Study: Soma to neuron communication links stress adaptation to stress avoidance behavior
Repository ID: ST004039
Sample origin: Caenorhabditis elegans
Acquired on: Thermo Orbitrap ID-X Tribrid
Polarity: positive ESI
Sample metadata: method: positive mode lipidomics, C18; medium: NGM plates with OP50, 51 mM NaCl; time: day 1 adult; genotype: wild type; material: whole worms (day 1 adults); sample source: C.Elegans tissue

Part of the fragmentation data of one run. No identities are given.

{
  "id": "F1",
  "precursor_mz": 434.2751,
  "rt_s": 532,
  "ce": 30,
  "peaks": [[58.7511, 100], [93.1437, 86], [52.4339, 85], [97.4018, 82]]
}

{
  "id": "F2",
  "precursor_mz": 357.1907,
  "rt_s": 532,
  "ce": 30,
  "peaks": [[199.1967, 100], [335.8098, 86], [207.8334, 79], [71.9759, 74], [101.0692, 67]]
}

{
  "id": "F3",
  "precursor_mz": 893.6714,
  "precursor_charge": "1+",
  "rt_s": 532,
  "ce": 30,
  "peaks": [[184.0737, 100], [136.0254, 35], [121.8645, 31], [493.2106, 30]]
}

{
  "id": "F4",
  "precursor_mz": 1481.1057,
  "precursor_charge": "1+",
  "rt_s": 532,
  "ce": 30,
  "peaks": [[184.0731, 100], [792.5585, 4]]
}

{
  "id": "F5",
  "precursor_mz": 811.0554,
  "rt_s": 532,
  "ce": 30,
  "peaks": [[184.0731, 100], [186.0777, 24], [185.0771, 21], [524.3151, 12], [86.0967, 11], [146.9826, 8], [187.0822, 6], [631.4764, 5], [434.3210, 5], [490.3340, 4]]
}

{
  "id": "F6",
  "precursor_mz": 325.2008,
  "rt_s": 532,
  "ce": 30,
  "peaks": [[100.6158, 100], [55.4617, 88], [284.1752, 87], [63.5543, 84], [72.5021, 80]]
}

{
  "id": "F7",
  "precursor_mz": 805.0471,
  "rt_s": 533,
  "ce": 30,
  "peaks": [[184.0731, 100], [185.0764, 5], [86.0962, 5]]
}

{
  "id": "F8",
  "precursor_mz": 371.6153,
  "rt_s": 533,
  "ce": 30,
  "peaks": [[63.8569, 100], [93.5814, 92], [152.9592, 87], [129.0556, 85]]
}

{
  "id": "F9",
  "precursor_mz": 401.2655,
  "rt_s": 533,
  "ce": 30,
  "peaks": [[61.3618, 100], [71.3256, 93], [150.9911, 93], [73.2406, 90], [147.3066, 88], [76.1691, 87], [76.8317, 80]]
}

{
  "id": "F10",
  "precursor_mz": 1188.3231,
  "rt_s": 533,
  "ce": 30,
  "peaks": [[184.0732, 100], [741.0240, 11], [263.3315, 10], [279.3000, 10], [146.9816, 9], [814.5221, 8]]
}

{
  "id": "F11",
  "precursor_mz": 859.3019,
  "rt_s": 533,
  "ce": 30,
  "peaks": [[184.0739, 100], [168.7792, 27], [166.4529, 27], [342.8817, 27]]
}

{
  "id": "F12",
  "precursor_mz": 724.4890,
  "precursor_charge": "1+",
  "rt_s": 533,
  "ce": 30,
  "peaks": [[583.4722, 100], [299.2585, 50], [146.7885, 34], [490.5528, 26]]
}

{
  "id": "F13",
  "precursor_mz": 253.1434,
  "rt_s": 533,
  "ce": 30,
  "peaks": [[184.2974, 100], [66.5976, 90], [73.4398, 89], [155.1438, 88], [149.5432, 86], [198.7758, 85], [148.5056, 79]]
}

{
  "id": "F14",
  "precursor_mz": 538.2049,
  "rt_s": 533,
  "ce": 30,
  "peaks": [[66.2828, 100], [441.2783, 96]]
}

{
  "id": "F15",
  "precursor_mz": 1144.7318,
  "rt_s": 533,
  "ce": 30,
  "peaks": [[475.2974, 100], [1003.8060, 96], [274.7494, 76], [224.0509, 63]]
}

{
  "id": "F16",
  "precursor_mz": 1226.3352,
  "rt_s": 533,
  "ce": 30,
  "peaks": [[856.4197, 100], [247.3901, 93], [361.5609, 89], [325.2774, 87], [210.1598, 85]]
}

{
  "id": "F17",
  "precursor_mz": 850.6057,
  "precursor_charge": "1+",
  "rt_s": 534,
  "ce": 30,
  "peaks": [[184.0731, 100], [792.5543, 4]]
}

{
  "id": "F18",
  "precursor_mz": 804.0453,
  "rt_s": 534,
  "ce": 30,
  "peaks": [[184.0732, 100], [631.4716, 9], [86.0963, 8], [146.9818, 7], [632.4771, 3], [524.3146, 3]]
}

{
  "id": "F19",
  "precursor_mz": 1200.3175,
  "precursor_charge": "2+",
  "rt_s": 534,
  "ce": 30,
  "peaks": [[184.0730, 100], [631.4725, 30], [755.4675, 18], [814.5262, 15], [632.4791, 15], [792.5620, 14], [815.5365, 12], [756.4697, 10], [524.3105, 8], [185.0776, 8], [1200.3291, 8], [169.9951, 7], [609.4946, 7], [793.5621, 7], [346.7321, 6], [1088.6388, 6], [394.9561, 6], [1011.2017, 6], [177.6787, 6]]
}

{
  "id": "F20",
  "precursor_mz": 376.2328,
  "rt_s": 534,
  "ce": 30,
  "peaks": [[123.1980, 100], [177.3697, 89], [116.7935, 88], [150.9980, 87], [342.7766, 84], [57.6457, 81]]
}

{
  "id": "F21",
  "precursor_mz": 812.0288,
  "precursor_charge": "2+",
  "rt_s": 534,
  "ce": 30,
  "peaks": [[184.0733, 100], [524.3156, 47], [490.3304, 43], [831.5046, 17], [610.4874, 15], [394.8036, 15], [543.3109, 14], [602.9733, 14]]
}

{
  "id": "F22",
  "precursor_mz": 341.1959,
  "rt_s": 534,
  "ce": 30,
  "peaks": [[318.6000, 100], [51.7426, 97], [64.3053, 96], [160.9160, 96], [65.3251, 90], [70.7838, 87], [115.7791, 86], [57.3279, 86], [91.7396, 86]]
}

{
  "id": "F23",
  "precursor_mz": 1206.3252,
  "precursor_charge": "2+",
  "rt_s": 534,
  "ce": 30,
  "peaks": [[184.0731, 100], [631.4704, 26], [524.3141, 23], [376.8459, 21], [716.6127, 20], [1951.9604, 20], [2018.1342, 20], [688.5872, 18], [203.3930, 17], [253.6073, 16]]
}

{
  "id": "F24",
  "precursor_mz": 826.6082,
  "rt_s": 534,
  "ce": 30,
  "peaks": [[184.0729, 100], [132.9716, 5], [248.7324, 4], [414.1951, 4]]
}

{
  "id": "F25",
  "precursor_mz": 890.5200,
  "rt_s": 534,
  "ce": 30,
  "peaks": [[184.0734, 100], [490.3272, 55], [561.6647, 47], [352.3661, 43]]
}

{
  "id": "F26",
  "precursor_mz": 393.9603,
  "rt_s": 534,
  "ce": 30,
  "peaks": [[151.0284, 100], [63.7991, 98], [255.1306, 92], [184.7102, 91], [207.0929, 90], [59.6230, 77]]
}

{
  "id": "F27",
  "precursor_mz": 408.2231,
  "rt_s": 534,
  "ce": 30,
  "peaks": [[135.8215, 100], [63.6323, 99], [77.0237, 94], [222.9609, 89], [169.5774, 86], [53.3491, 85], [134.3410, 82], [165.4577, 77]]
}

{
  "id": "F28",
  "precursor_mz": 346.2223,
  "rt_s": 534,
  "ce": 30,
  "peaks": [[115.9928, 100], [72.1350, 100], [156.3200, 99], [68.3131, 96], [188.0287, 94], [159.2938, 92], [80.7456, 91]]
}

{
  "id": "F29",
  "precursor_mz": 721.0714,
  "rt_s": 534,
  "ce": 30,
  "peaks": [[184.0728, 100], [185.0772, 16], [125.0658, 13], [207.5541, 12], [307.6339, 12]]
}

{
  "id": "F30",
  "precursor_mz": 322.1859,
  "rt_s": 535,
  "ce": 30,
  "peaks": [[93.8544, 100], [77.2261, 99]]
}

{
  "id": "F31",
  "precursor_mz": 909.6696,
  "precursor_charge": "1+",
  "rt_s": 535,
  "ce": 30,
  "peaks": [[184.0734, 100], [302.0117, 11], [524.3066, 10], [195.9038, 9], [377.2916, 8]]
}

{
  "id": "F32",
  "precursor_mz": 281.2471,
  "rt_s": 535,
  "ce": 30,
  "peaks": [[184.2460, 100], [58.6500, 98], [50.4067, 97]]
}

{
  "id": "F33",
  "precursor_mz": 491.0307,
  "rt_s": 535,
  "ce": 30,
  "peaks": [[181.8057, 100], [347.2490, 96], [473.1492, 95], [73.0579, 92], [98.0208, 92], [282.8100, 91], [84.0905, 89], [222.1216, 89], [133.9392, 87], [84.9035, 85], [59.9907, 85], [106.0334, 85], [420.0149, 84], [139.1243, 84], [118.1441, 84], [359.0733, 82], [472.4541, 82], [236.2638, 81], [261.9946, 80], [99.1018, 80], [381.9622, 79], [74.9486, 77], [83.9787, 77], [137.9352, 76], [173.1937, 75], [54.9533, 75], [254.1130, 74], [138.1845, 74]]
}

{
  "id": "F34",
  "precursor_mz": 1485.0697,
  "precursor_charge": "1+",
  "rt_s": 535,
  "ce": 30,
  "peaks": [[184.0730, 100], [185.0767, 6], [792.5538, 4], [793.5558, 3], [692.5199, 3]]
}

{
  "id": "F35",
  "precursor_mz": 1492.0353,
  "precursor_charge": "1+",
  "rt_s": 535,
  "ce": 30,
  "peaks": [[184.0730, 100], [353.4341, 5], [485.0341, 5], [280.4239, 4]]
}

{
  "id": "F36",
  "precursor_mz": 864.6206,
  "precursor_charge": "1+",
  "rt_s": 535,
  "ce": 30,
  "peaks": [[184.0729, 100], [725.9937, 6], [501.3204, 6], [647.8847, 6], [306.1556, 6]]
}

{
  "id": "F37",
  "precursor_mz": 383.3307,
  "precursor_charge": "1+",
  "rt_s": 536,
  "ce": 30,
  "peaks": [[383.3310, 100], [119.8854, 28], [232.9374, 27], [85.1173, 27], [200.2324, 26], [271.7934, 26], [199.7715, 24]]
}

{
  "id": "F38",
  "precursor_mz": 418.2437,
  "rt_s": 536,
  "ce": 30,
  "peaks": [[97.0499, 100], [378.9881, 89], [211.7514, 75], [61.0457, 75]]
}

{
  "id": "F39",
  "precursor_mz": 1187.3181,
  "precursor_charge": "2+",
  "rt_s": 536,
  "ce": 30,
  "peaks": [[184.0735, 100], [814.5396, 29], [1397.4979, 29], [607.4704, 28], [631.4741, 28], [273.6383, 26], [1930.0762, 25], [844.2998, 25], [169.3886, 23], [553.7891, 22], [229.2267, 22], [721.5049, 22]]
}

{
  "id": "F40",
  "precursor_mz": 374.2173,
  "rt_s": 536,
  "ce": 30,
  "peaks": [[102.9462, 100], [88.1116, 90], [51.0758, 85], [63.0045, 85], [179.7926, 82]]
}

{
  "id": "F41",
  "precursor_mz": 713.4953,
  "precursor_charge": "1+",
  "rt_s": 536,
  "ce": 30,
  "peaks": [[146.9820, 100], [189.0944, 86], [81.0506, 73], [462.5564, 65]]
}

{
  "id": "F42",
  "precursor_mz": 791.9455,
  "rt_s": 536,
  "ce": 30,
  "peaks": [[184.0732, 100]]
}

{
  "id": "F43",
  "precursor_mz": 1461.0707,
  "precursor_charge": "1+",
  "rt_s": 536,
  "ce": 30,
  "peaks": [[184.0731, 100], [731.5416, 6], [730.5341, 6], [185.0761, 6]]
}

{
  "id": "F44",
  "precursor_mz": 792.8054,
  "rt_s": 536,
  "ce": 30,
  "peaks": [[184.0731, 100]]
}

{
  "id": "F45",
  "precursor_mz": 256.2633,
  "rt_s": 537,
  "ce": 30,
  "peaks": [[256.2629, 100], [99.4249, 22], [110.5376, 21], [76.1621, 20], [57.2710, 20], [54.6331, 18]]
}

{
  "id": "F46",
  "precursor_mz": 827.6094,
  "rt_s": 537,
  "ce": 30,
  "peaks": [[184.0730, 100], [645.4869, 36], [146.9816, 30], [769.4761, 11], [185.0778, 10], [327.2877, 5], [144.8934, 5], [230.1438, 5], [294.0994, 5]]
}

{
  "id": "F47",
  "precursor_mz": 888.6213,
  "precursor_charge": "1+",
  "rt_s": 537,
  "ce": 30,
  "peaks": [[184.0734, 100], [103.9981, 13], [216.0762, 12], [333.7635, 12], [200.9744, 11], [125.9363, 10]]
}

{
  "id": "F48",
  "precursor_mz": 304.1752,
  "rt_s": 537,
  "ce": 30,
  "peaks": [[81.0569, 100], [198.5561, 97], [76.1886, 91], [54.1469, 91], [193.4650, 89], [81.0629, 86], [95.5106, 84], [74.7645, 79], [102.0878, 78]]
}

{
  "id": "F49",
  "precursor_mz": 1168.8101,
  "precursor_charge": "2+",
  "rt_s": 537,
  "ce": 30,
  "peaks": [[184.0736, 100], [2098.5437, 28], [524.3015, 28], [659.8943, 25], [2158.3918, 25], [182.2164, 23], [189.9660, 23], [194.3564, 22]]
}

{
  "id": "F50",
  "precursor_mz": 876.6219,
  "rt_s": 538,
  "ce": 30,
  "peaks": [[184.0731, 100], [386.6568, 5], [653.5904, 5], [232.0653, 5], [190.8650, 5], [158.9934, 4]]
}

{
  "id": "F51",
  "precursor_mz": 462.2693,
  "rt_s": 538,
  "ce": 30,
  "peaks": [[88.1121, 100], [218.1404, 69], [345.7612, 68], [327.6552, 67], [56.9023, 66], [331.9427, 64], [100.9895, 64], [54.9918, 60]]
}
